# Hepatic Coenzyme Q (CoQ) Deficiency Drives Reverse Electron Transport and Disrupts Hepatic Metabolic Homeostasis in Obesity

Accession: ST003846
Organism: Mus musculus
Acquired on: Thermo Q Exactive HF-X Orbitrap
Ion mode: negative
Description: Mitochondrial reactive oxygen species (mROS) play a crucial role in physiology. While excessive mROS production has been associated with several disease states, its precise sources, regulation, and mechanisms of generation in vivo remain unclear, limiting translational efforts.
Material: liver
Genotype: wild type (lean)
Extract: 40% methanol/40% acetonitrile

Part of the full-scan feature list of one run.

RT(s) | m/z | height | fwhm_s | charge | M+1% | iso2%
507 | 290.971 | 1.8e4 | 35 | - | - | -
508 | 428.932 | 5.3e4 | 31 | - | - | -
508 | 486.973 | 4.2e4 | 30 | - | - | -
508 | 134.895 | 3.2e4 | 27 | - | - | -
508 | 116.973 | 3.1e4 | 31 | - | - | -
508 | 568.977 | 2.4e4 | 10 | - | - | -
508 | 526.966 | 2.3e4 | 25 | - | - | -
508 | 120.017 | 1.9e4 | 70 | - | - | -
508 | 504.917 | 1.8e4 | 14 | - | - | -
510 | 322.967 | 1.2e5 | 34 | - | - | -
510 | 381.009 | 1.1e5 | 34 | - | - | -
510 | 162.960 | 1.0e5 | 34 | - | - | -
510 | 362.960 | 7.6e4 | 31 | - | - | -
510 | 305.023 | 6.7e4 | 31 | - | - | -
510 | 218.999 | 3.8e4 | 50 | - | - | -
510 | 144.976 | 3.4e4 | 30 | - | - | -
510 | 254.961 | 2.1e4 | 28 | - | - | -
510 | 480.956 | 1.9e4 | 8 | - | - | -
511 | 132.982 | 2.0e5 | 66 | - | - | -
511 | 368.977 | 4.0e4 | 31 | - | - | -
511 | 333.059 | 3.6e4 | 7 | - | - | -
511 | 300.010 | 3.1e4 | 42 | - | - | -
511 | 410.987 | 2.9e4 | 31 | - | - | -
511 | 141.078 | 2.0e4 | 41 | - | - | -
511 | 286.916 | 1.9e4 | 17 | - | - | -
513 | 351.057 | 1.2e5 | 4 | - | - | -
513 | 140.987 | 4.3e4 | 27 | - | - | -
513 | 452.893 | 3.0e4 | 30 | - | - | -
513 | 434.949 | 2.9e4 | 22 | - | - | -
513 | 116.072 | 1.9e4 | 24 | - | - | -
514 | 239.115 | 3.0e4 | 5 | - | - | -
515 | 88.040 | 9.4e4 | 5 | - | - | -
515 | 268.050 | 2.1e4 | 5 | - | - | -
516 | 200.057 | 8.4e4 | 5 | - | - | -
516 | 214.985 | 2.1e4 | 81 | - | - | -
516 | 394.004 | 1.9e4 | 13 | - | - | -
516 | 562.960 | 1.9e4 | 12 | - | - | -
518 | 88.040 | 1.5e5 | 8 | - | - | -
518 | 173.958 | 1.4e5 | 42 | - | - | -
518 | 236.015 | 1.1e5 | 11 | - | - | -
